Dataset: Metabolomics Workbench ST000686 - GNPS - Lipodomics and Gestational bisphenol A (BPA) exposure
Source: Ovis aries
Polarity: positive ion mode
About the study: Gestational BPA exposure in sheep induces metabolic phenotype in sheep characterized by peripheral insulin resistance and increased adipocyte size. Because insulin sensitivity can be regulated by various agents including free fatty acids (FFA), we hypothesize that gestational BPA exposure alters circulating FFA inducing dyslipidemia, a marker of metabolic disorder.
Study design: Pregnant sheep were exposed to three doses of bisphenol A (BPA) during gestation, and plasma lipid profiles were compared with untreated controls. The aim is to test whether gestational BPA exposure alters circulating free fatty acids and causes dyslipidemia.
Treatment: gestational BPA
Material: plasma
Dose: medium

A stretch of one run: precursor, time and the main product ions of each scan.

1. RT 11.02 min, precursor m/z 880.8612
strong (>30%): 579.537 607.569
weak (<5%): 593.552

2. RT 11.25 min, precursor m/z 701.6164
strong (>30%): 701.621
medium (5-30%): 660.633
weak (<5%): 184.073 291.287 292.291 305.245 333.204 333.275 369.351 370.356 563.442 581.549 603.517 641.351 658.501 659.628 677.643 678.645 699.361

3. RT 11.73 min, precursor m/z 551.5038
strong (>30%): 551.503
weak (<5%): 57.073 67.057 71.088 85.102 95.084 149.023 239.239 301.140 469.324 491.163 491.258 491.365 495.265 534.195 549.730

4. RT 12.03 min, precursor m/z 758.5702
strong (>30%): 758.572
medium (5-30%): 184.072
weak (<5%): 756.127
